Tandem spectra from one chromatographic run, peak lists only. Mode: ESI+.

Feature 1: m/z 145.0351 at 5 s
STRONG, 25-100%: 84.9598 / 121.9661 / 122.0193
MEDIUM, 5-25%: 97.0076 / 102.9705 / 103.9557
WEAK, 0-5%: 62.9295 / 85.9632 / 120.9807 / 126.9552

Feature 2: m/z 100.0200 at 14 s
STRONG, 25-100%: 58.9982 / 77.0086 / 82.0139
MEDIUM, 5-25%: 56.9653 / 58.9538 / 59.9990 / 83.0144 / 95.0190
WEAK, 0-5%: 55.0547 / 56.0500 / 78.0093

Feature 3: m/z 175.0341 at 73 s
STRONG, 25-100%: 146.0602
MEDIUM, 5-25%: 147.0633 / 151.9376 / 175.0345
WEAK, 0-5%: 88.0217 / 130.0324 / 156.1026

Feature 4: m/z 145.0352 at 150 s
STRONG, 25-100%: 84.9599 / 121.9662 / 122.0193
MEDIUM, 5-25%: 62.9295 / 97.0077 / 102.9704
WEAK, 0-5%: 72.0812 / 103.9558 / 104.0083

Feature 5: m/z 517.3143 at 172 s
STRONG, 25-100%: 517.3201
MEDIUM, 5-25%: 86.0967 / 343.2454 / 444.7492
WEAK, 0-5%: 75.9423

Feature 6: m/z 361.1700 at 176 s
STRONG, 25-100%: 361.1666
MEDIUM, 5-25%: 148.0732 / 191.1158 / 233.1248 / 236.0889
WEAK, 0-5%: 255.7598 / 356.3032

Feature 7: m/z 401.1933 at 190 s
STRONG, 25-100%: 401.1924
MEDIUM, 5-25%: 72.0813 / 86.0965
WEAK, 0-5%: 207.1141 / 208.7706

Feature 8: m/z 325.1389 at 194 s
STRONG, 25-100%: 202.0840 / 325.1408
MEDIUM, 5-25%: 146.0578 / 261.0413
WEAK, 0-5%: 184.0736 / 203.0872 / 281.1613

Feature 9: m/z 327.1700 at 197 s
STRONG, 25-100%: 148.0733 / 202.0842
MEDIUM, 5-25%: 327.1702
WEAK, 0-5%: 95.0858 / 149.8514 / 175.1779 / 184.0739 / 202.7899 / 203.0872 / 291.1977

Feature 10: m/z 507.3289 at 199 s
STRONG, 25-100%: 507.3312
MEDIUM, 5-25%: 86.0967 / 252.9000 / 385.8128 / 418.7083

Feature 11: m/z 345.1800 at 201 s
STRONG, 25-100%: 190.0844 / 327.1676 / 345.1758
MEDIUM, 5-25%: 109.1016 / 202.0851 / 227.1453 / 281.0688 / 285.1865 / 328.1697
WEAK, 0-5%: 66.9295 / 93.0703 / 96.0979 / 161.0964 / 253.8144 / 272.1586

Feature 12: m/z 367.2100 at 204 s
STRONG, 25-100%: 322.2126 / 367.2091
MEDIUM, 5-25%: 91.9127 / 143.0863 / 145.8913 / 183.1179 / 197.1310 / 211.1506 / 331.1904 / 349.1502

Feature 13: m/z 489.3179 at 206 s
STRONG, 25-100%: 489.3224
MEDIUM, 5-25%: 70.0657 / 84.0812 / 86.0968 / 143.0552 / 215.0849 / 293.9980

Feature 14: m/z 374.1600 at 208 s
STRONG, 25-100%: 241.1224 / 259.1333 / 321.1157 / 339.1266
MEDIUM, 5-25%: 145.0645 / 213.1279 / 277.1431 / 293.1212 / 340.1290 / 357.1371 / 374.1633
WEAK, 0-5%: 81.0704 / 186.1042 / 199.1121 / 260.1382 / 339.0859

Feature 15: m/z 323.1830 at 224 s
STRONG, 25-100%: 241.0751 / 259.0854 / 277.0957 / 323.1846
WEAK, 0-5%: 95.0859 / 121.1015 / 126.0918 / 157.1008 / 178.0373 / 208.8756 / 254.8472 / 259.0582 / 305.1714

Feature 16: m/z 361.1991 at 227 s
STRONG, 25-100%: 319.1880 / 320.1904 / 361.2001
WEAK, 0-5%: 51.0601 / 55.0007 / 226.0624 / 264.9714 / 281.2725 / 343.1541

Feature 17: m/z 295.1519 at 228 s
STRONG, 25-100%: 295.1509
MEDIUM, 5-25%: 93.0701 / 230.1628
WEAK, 0-5%: 54.0007 / 63.0744 / 67.0548 / 69.0701 / 81.0703 / 83.0856 / 95.0854 / 103.0096 / 107.0855 / 107.8790 / 111.0810 / 121.0653 / 121.1008 / 131.0854 / 136.9917 / 184.0512 / 213.1646 / 276.2055

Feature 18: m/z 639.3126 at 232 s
STRONG, 25-100%: 212.0662 / 224.0663 / 345.1555 / 389.1457 / 514.2299
MEDIUM, 5-25%: 225.0698 / 337.1498 / 346.1594 / 470.2409 / 639.3127
WEAK, 0-5%: 213.0694 / 224.0881 / 390.1512 / 515.2330

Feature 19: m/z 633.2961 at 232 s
STRONG, 25-100%: 383.1284 / 401.1388 / 508.2116
MEDIUM, 5-25%: 91.9101 / 224.0598 / 254.0704 / 633.2944
WEAK, 0-5%: 79.1044 / 91.9153 / 136.1037 / 178.0579 / 236.0605 / 271.8991 / 316.8947 / 384.1340 / 402.1421 / 435.3840 / 544.8292

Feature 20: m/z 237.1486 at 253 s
STRONG, 25-100%: 177.1276 / 237.1467
MEDIUM, 5-25%: 57.0708 / 79.0545 / 81.0700 / 91.0540 / 91.9139 / 93.0700 / 95.0859 / 107.0493 / 107.0857 / 109.1015 / 117.0699 / 121.0650 / 121.1018 / 145.1028 / 167.0708 / 173.1327 / 181.0858 / 181.1008 / 191.1434 / 219.1374

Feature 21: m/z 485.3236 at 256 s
STRONG, 25-100%: 485.3250
MEDIUM, 5-25%: 61.0402 / 107.0854 / 180.1022 / 194.0803 / 467.2757
WEAK, 0-5%: 76.0445 / 93.0700 / 197.1323 / 259.1638 / 287.1989

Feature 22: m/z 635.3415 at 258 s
STRONG, 25-100%: 202.0839 / 331.1628
MEDIUM, 5-25%: 148.0733 / 204.0638 / 206.0790 / 327.1687 / 332.1665
WEAK, 0-5%: 140.0679 / 328.1715

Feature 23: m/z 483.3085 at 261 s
STRONG, 25-100%: 483.3132
MEDIUM, 5-25%: 315.1685 / 393.2804 / 394.2865 / 411.2897 / 413.3053 / 429.2993
WEAK, 0-5%: 252.9124 / 299.9193 / 398.1964 / 399.4458

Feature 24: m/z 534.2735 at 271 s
STRONG, 25-100%: 362.2329 / 447.2419 / 465.2531 / 511.2561
MEDIUM, 5-25%: 344.2226 / 363.2340 / 411.2230 / 429.2318 / 493.2498
WEAK, 0-5%: 64.0468 / 119.1093 / 326.2115 / 448.2466 / 466.2551 / 480.7921 / 512.2579

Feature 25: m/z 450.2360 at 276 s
STRONG, 25-100%: 146.0577 / 191.0554 / 281.1623 / 450.2372
MEDIUM, 5-25%: 132.0420 / 325.1528 / 405.1596
WEAK, 0-5%: 81.0702 / 93.0693 / 95.0855 / 107.0855 / 117.0690 / 119.0854 / 159.1173 / 192.0598 / 224.7459 / 241.2779 / 282.1653 / 323.0563

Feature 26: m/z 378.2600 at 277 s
STRONG, 25-100%: 269.1902 / 337.1777 / 355.1884
MEDIUM, 5-25%: 251.1799 / 315.1963 / 338.1818
WEAK, 0-5%: 95.0856 / 105.0701 / 107.0856 / 134.1384 / 195.1166 / 213.1288 / 270.1941 / 297.1833 / 316.2001 / 356.1914

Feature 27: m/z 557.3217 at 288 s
STRONG, 25-100%: 168.1021 / 247.1330 / 293.1858
MEDIUM, 5-25%: 108.0813 / 169.1060 / 180.1028 / 229.1235 / 248.1374 / 265.1442
WEAK, 0-5%: 150.0919 / 219.1394 / 275.1771 / 294.1900 / 378.0825 / 479.7717 / 528.8345

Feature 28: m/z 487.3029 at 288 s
STRONG, 25-100%: 487.2989
MEDIUM, 5-25%: 81.0698 / 95.0857 / 97.0244 / 97.0654 / 107.0860 / 109.1014 / 123.1170 / 240.8055 / 255.9420 / 277.7366 / 339.2520 / 427.0886

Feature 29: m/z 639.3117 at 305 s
STRONG, 25-100%: 224.0663 / 335.1346 / 337.1508
MEDIUM, 5-25%: 212.0658
WEAK, 0-5%: 59.0532 / 225.0703 / 313.1545 / 319.9241 / 347.1352 / 493.7250 / 503.8561 / 558.9578

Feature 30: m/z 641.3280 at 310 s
STRONG, 25-100%: 212.0661 / 224.0661 / 337.1501
MEDIUM, 5-25%: 225.0698 / 315.1679 / 338.1526 / 349.1502
WEAK, 0-5%: 202.0838

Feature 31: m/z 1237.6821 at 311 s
STRONG, 25-100%: 202.0840 / 212.0659 / 224.0661 / 315.1677 / 337.1498
MEDIUM, 5-25%: 148.0735 / 316.1711 / 327.1680 / 349.1499 / 619.3491 / 641.3265
WEAK, 0-5%: 203.0871 / 225.0692 / 338.1534

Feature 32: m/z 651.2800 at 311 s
STRONG, 25-100%: 180.1021 / 347.1063 / 365.1169
MEDIUM, 5-25%: 134.9899 / 333.1226 / 359.1061 / 407.7718 / 472.1884
WEAK, 0-5%: 260.8347

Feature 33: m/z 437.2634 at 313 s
STRONG, 25-100%: 437.2634
WEAK, 0-5%: 95.0859 / 105.0697 / 107.9668 / 109.1016 / 119.0861 / 121.0169 / 121.1009 / 145.1019 / 393.3236

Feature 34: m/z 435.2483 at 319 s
STRONG, 25-100%: 435.2488
MEDIUM, 5-25%: 81.0704 / 83.0858 / 93.0697 / 107.0857 / 109.1015 / 163.0643 / 163.0969 / 190.0981 / 291.1958
WEAK, 0-5%: 73.9773 / 111.8734

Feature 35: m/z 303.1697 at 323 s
STRONG, 25-100%: 303.1686
MEDIUM, 5-25%: 81.0702 / 95.0859 / 109.1015 / 123.1170 / 149.0964 / 180.1019 / 257.1896
WEAK, 0-5%: 65.8938 / 91.9133 / 131.0856 / 132.0215 / 173.1328 / 239.0950 / 257.1059 / 298.0865

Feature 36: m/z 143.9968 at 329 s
STRONG, 25-100%: 79.0181 / 84.9599 / 88.0233 / 121.9663 / 122.0192
MEDIUM, 5-25%: 56.9653 / 60.9582 / 62.9295 / 70.0128 / 102.9705 / 103.9558 / 120.0238
WEAK, 0-5%: 97.0077 / 117.0706 / 120.9651 / 120.9807 / 128.0623

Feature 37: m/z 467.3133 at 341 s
STRONG, 25-100%: 467.3170
MEDIUM, 5-25%: 64.9778 / 105.9955 / 112.9061 / 225.7906 / 312.2896 / 444.1405

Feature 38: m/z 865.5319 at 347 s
STRONG, 25-100%: 80.9481 / 473.2395
MEDIUM, 5-25%: 82.9451 / 91.9113 / 437.2641
WEAK, 0-5%: 82.8927 / 91.1093 / 160.1934 / 701.3413

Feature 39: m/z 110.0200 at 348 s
STRONG, 25-100%: 87.0042
MEDIUM, 5-25%: 67.0546 / 77.9990 / 88.0045 / 96.0093
WEAK, 0-5%: 72.9376 / 81.0701 / 86.0066 / 90.9478

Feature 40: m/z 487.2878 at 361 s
STRONG, 25-100%: 487.2834
WEAK, 0-5%: 91.9130 / 152.2008 / 174.9268 / 177.1512 / 312.9702 / 430.8358

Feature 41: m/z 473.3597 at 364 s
STRONG, 25-100%: 52.0395 / 169.2117 / 332.7999 / 337.1780 / 352.7018 / 359.1595

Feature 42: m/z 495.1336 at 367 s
STRONG, 25-100%: 184.0726 / 359.1600
MEDIUM, 5-25%: 65.0000 / 104.1078 / 159.1930 / 182.0011 / 287.9626 / 414.9133 / 462.0738

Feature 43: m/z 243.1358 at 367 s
STRONG, 25-100%: 243.1358
MEDIUM, 5-25%: 55.0456

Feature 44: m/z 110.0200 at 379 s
STRONG, 25-100%: 87.0042
MEDIUM, 5-25%: 77.9989 / 88.0042 / 96.0093
WEAK, 0-5%: 67.0547 / 72.9375 / 81.0701 / 86.0065 / 90.9478 / 97.0097

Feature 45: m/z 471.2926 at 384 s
STRONG, 25-100%: 471.2938
WEAK, 0-5%: 61.8848 / 114.9163 / 141.8604 / 184.8144

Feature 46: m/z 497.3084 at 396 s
STRONG, 25-100%: 497.3076
MEDIUM, 5-25%: 345.2405
WEAK, 0-5%: 90.8788 / 150.9277 / 170.8711 / 183.2278 / 289.1774 / 414.9154

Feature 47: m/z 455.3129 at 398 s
STRONG, 25-100%: 455.3138
MEDIUM, 5-25%: 155.0106 / 159.1157 / 246.9503 / 296.2542
WEAK, 0-5%: 161.1500 / 165.0119

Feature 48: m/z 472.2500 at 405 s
STRONG, 25-100%: 430.3017 / 431.3071
MEDIUM, 5-25%: 81.0698 / 239.8547 / 250.2818 / 390.2011 / 405.8407 / 431.2242 / 449.2379

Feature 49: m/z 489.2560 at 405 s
STRONG, 25-100%: 90.9768 / 421.2691
MEDIUM, 5-25%: 82.9452 / 91.9111 / 422.2722 / 489.2579
WEAK, 0-5%: 70.9644 / 79.0545 / 109.1006 / 131.9340 / 334.7777 / 360.2854

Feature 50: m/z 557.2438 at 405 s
STRONG, 25-100%: 90.9768 / 421.2695 / 489.2575
MEDIUM, 5-25%: 91.9121 / 95.0865 / 119.0193 / 145.8751 / 187.1618 / 344.0659 / 422.2748 / 447.1781
WEAK, 0-5%: 59.0695 / 124.9304

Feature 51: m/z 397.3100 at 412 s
STRONG, 25-100%: 397.3106
MEDIUM, 5-25%: 61.0225 / 70.0656 / 81.0701 / 95.0854 / 107.0855 / 109.1017 / 145.1011 / 147.1161 / 159.1170 / 161.1327 / 165.1115 / 187.1485 / 227.1804 / 365.9689

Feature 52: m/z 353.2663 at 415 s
STRONG, 25-100%: 353.2662
MEDIUM, 5-25%: 80.9480 / 90.9769
WEAK, 0-5%: 62.9802 / 93.9008 / 222.9794 / 230.1401 / 332.7072

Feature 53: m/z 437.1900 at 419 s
STRONG, 25-100%: 307.1139 / 414.1728
MEDIUM, 5-25%: 305.0970 / 396.1636 / 415.1755
WEAK, 0-5%: 79.0955 / 91.9088 / 110.0396 / 165.0900 / 176.1308 / 266.0756 / 308.1177 / 324.8579 / 325.1246 / 327.3508 / 373.1491 / 391.1568 / 408.3540 / 437.1921

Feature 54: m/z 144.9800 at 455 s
STRONG, 25-100%: 121.9662
MEDIUM, 5-25%: 62.9295 / 103.9555 / 144.9824

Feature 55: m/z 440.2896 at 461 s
STRONG, 25-100%: 55.0665 / 56.0124 / 69.0702 / 81.0703 / 90.9766 / 95.0851 / 126.1675 / 149.1334 / 149.8166 / 158.9648 / 203.1783 / 240.1159 / 257.8599 / 277.2144

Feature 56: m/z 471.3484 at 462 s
STRONG, 25-100%: 179.1043 / 354.2906 / 453.3344 / 471.3448
MEDIUM, 5-25%: 123.0420 / 383.2954
WEAK, 0-5%: 150.0444 / 177.1682 / 207.1135 / 311.2347 / 353.2808 / 397.3080

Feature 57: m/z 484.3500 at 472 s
STRONG, 25-100%: 321.2764 / 484.3515
WEAK, 0-5%: 71.0683 / 122.9076 / 124.0905 / 322.2808 / 391.0346 / 473.8760

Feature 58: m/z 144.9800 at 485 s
STRONG, 25-100%: 121.9662
MEDIUM, 5-25%: 62.9295 / 103.9556 / 144.9822

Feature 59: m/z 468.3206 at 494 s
STRONG, 25-100%: 468.3208
MEDIUM, 5-25%: 319.2612
WEAK, 0-5%: 57.8974 / 60.0217 / 172.0497 / 187.0373 / 213.0895 / 297.8910 / 320.0313

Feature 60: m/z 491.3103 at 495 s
STRONG, 25-100%: 341.2428 / 491.3121
WEAK, 0-5%: 51.0476 / 54.9105 / 80.0125 / 82.9449 / 90.9766 / 91.9129 / 437.9861

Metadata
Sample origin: Rattus norvegicus
Acquired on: Q Exactive
Preparation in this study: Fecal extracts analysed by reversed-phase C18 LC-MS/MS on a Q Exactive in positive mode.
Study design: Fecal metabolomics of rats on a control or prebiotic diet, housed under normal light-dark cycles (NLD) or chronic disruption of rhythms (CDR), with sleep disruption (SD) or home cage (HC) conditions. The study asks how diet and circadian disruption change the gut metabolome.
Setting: chronic disruption of rhythms
Material: feces
Treatment: prebiotic diet
Data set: ONR Primary - Rat - fecal
